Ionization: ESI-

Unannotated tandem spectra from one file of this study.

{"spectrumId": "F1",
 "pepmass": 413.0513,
 "masses": [59.0100,70.9446,87.9671,91.0505,112.9372,116.0008,117.9933,123.9478,135.0266,147.0403,164.0705,168.9531,171.0054,172.9963,206.0812,258.9217,265.1467,284.0832,327.0669],
 "heights": [230,147,89,30,60,60,30,60,346,60,147,30,999,30,229,60,30,30,30]}

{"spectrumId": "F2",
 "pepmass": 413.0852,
 "masses": [59.0098,180.0246,195.0502],
 "heights": [22,32,999]}

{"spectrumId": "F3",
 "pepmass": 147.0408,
 "masses": [57.0309,61.9834,87.0144],
 "heights": [500,999,500]}

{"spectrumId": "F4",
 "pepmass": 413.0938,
 "masses": [59.0098,180.0246,195.0502],
 "heights": [22,32,999]}

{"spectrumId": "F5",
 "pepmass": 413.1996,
 "masses": [44.9939,59.0120,60.9876,61.9833,96.9586,111.0453,126.8998,126.9092,143.0691,171.1371,194.0404,232.9219,254.9047,255.2341,274.8814,275.1629,277.1844,316.9255,369.0901,376.8419,376.8937,413.2025],
 "heights": [37,999,37,111,111,37,111,37,37,37,37,37,37,74,74,111,333,111,74,74,111,542]}

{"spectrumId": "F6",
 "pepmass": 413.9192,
 "masses": [59.0099,78.9571,96.9519,96.9657,153.9919,159.8903,237.8689,273.9151,294.8794,305.8525,313.0542,317.8835,320.8672,377.9083],
 "heights": [253,999,253,253,999,506,253,253,253,253,253,253,253,253]}

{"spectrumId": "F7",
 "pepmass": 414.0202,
 "masses": [59.0111,60.0122,78.9547,96.9658,136.9638,148.9622,154.9721,156.9362,157.9326,174.9431,214.9357,226.9319,227.9369,239.9857,258.0308,276.8746,294.8772,334.8824,377.9005,395.8643],
 "heights": [92,31,384,31,61,92,999,61,31,31,31,31,92,31,31,31,31,31,61,31]}

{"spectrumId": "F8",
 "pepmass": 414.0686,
 "masses": [59.0111,61.9834,119.9414,119.9475,126.0072,129.0157,135.0266,147.0233,164.0651,165.0766,206.0793,242.0528,256.0738,258.0556,258.9172,259.9183,270.0490,283.0792,327.0695,327.0924,370.0891,370.1134],
 "heights": [143,71,71,71,71,71,143,71,143,71,143,71,214,281,143,214,143,71,460,143,999,210]}

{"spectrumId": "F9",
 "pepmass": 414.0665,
 "masses": [41.9938,41.9993,59.0121,61.9856,121.9952,127.0139,132.9916,138.9958,140.0016,150.0533,154.0217,165.0045,175.0266,184.9355,194.0410,197.0289,198.0247,216.0292,227.0375,230.0068,243.0076,314.0357],
 "heights": [104,52,156,156,104,156,104,52,52,52,462,257,104,52,52,999,104,104,52,52,104,156]}

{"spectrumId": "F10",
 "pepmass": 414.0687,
 "masses": [59.0110,61.9845,96.0162,110.0219,134.0437,164.0687,170.0197,206.0812,207.0835,243.0535,256.0693,270.0444,270.0628,283.0744,284.0644,284.0904,295.0411,299.0696,314.0383,327.0721,370.0811,414.0627],
 "heights": [176,56,87,42,731,56,71,56,42,56,106,56,56,42,71,42,42,56,42,350,999,42]}

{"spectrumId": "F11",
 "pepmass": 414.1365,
 "masses": [88.0356,130.0472,170.0289,241.0715,283.0768,327.0619,370.0999],
 "heights": [278,184,278,278,999,93,93]}

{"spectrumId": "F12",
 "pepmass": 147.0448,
 "masses": [59.0099,61.9855],
 "heights": [999,110]}

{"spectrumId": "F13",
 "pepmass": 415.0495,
 "masses": [59.0099,61.9844,70.9398,72.9389,87.9723,89.9652,135.0281,165.0692,171.0052,171.9974,173.0053,174.0051,315.0431,327.0640,371.0880],
 "heights": [875,57,114,171,114,171,638,57,999,57,491,57,57,57,114]}

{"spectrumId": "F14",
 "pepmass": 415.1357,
 "masses": [59.0098,61.9866,119.9380,194.0386,195.0522,241.0687,314.0375,327.0814],
 "heights": [999,231,117,231,117,231,117,231]}

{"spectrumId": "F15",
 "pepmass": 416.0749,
 "masses": [57.9723,59.0099,60.0132,61.9833,135.0264,257.9243,258.0551,258.9235,301.9267,371.0796],
 "heights": [644,999,130,130,391,130,261,130,130,130]}

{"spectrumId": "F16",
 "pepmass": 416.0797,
 "masses": [59.0122,60.0144,163.0227,190.0359,191.0391,192.0527,212.0330,214.0296,217.1133,219.1086,252.0731,253.0876,256.0402,274.0571,296.0349],
 "heights": [210,53,105,53,53,479,53,263,105,53,999,53,53,409,53]}

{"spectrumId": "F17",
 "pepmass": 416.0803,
 "masses": [59.0088,191.0408,192.0505,214.0314,242.0350,251.1092,252.0705,252.0861,274.0498],
 "heights": [391,261,999,391,130,130,644,391,391]}

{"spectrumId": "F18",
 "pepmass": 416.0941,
 "masses": [59.0110,105.0091,105.0192,106.0193,139.0238,176.8913,179.0418,182.0316,192.0487,236.0785],
 "heights": [999,336,336,336,336,336,336,336,999,999]}

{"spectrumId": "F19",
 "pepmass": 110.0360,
 "masses": [40.0166,41.0114,41.9966,50.0011,67.0274],
 "heights": [157,31,999,62,219]}

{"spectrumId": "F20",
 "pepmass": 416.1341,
 "masses": [59.0089,60.0143,89.0229,113.0310,135.0477,157.0275,179.0361,192.0525,194.8997,195.0427,236.0741],
 "heights": [399,202,399,202,202,399,202,999,202,202,802]}

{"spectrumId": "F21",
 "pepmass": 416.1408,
 "masses": [59.0089,71.0096,87.0026,89.0216,113.0206,119.0288,143.0342,179.0512,341.1139],
 "heights": [760,506,253,999,253,760,253,760,999]}

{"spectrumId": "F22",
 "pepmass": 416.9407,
 "masses": [59.0088,135.0280,188.0371,256.9676,258.9122,280.8852,280.9111,283.0786,311.0785,338.9067,357.1217],
 "heights": [999,275,137,137,275,137,137,137,930,137,137]}

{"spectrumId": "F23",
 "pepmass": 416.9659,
 "masses": [59.0121,78.9558,96.9671,156.9308,158.9231,168.9931,174.9429,228.9525,246.9667,282.9704,290.9152,362.9415],
 "heights": [36,614,118,22,22,22,999,436,136,29,98,29]}

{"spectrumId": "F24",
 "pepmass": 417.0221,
 "masses": [59.0098,78.9569,96.9641,137.0914,156.9251,158.9245,163.0633,174.9480,176.9337,187.1068,195.0050,200.9389,225.0729,236.9020,249.1116,260.9159,282.9743,290.9048,302.9486,344.9223,362.9299,399.0797],
 "heights": [172,575,284,57,115,284,57,115,380,57,115,57,115,172,115,115,284,172,115,115,999,115]}

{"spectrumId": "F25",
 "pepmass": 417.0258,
 "masses": [59.0120,78.9570,96.9656,125.0292,132.0271,134.0450,154.0074,157.9992,159.0060,162.8915,175.0336,182.1183,192.9827,194.9993,218.9939,236.0069,240.8683,302.8976,308.8331,321.0427,331.0160,356.0009],
 "heights": [999,241,161,80,543,241,161,80,80,241,241,80,80,161,80,80,80,80,80,322,664,161]}

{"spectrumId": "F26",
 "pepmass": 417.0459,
 "masses": [41.9956,59.0111,84.9989,121.9952,126.0292,127.0124,138.9991,140.0083,154.0252,164.9991,178.0071,197.0309,198.0286,198.0622,200.0853,241.0693,243.0841,254.0884,262.0193,311.0742,357.1224,359.0286],
 "heights": [60,200,24,48,24,36,60,24,356,75,24,999,24,24,24,334,48,24,24,67,172,24]}

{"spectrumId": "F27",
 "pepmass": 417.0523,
 "masses": [41.9965,59.0110,85.0027,121.9951,138.9973,154.0233,155.0226,165.0026,178.0051,197.0307,198.0265,241.0756,269.2516,311.0813,316.9312,357.1168],
 "heights": [68,184,36,24,36,312,24,119,24,999,24,267,24,65,24,88]}

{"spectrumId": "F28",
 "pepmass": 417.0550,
 "masses": [59.0099,60.0154,89.0308,102.9974,132.0386,162.8882,175.0450,193.0298,205.0693,240.8645,240.9951,308.8658,329.0821],
 "heights": [787,73,218,73,999,145,145,145,73,73,73,73,73]}

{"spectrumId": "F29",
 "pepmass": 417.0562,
 "masses": [59.0110,160.0412,190.0338,204.0239,267.0645],
 "heights": [999,704,113,446,113]}

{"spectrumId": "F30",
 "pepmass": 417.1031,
 "masses": [59.0109,78.9557,96.9655,158.9228,174.9407,176.9338,218.8879,225.0710,236.9000,264.9564,282.9651,284.9534,290.9122,319.0421,321.0476,326.9139,337.0880,344.9278,362.9355,381.0753,398.8614,399.0940],
 "heights": [348,595,345,141,79,562,72,39,39,69,345,39,148,39,49,72,79,102,999,39,56,112]}
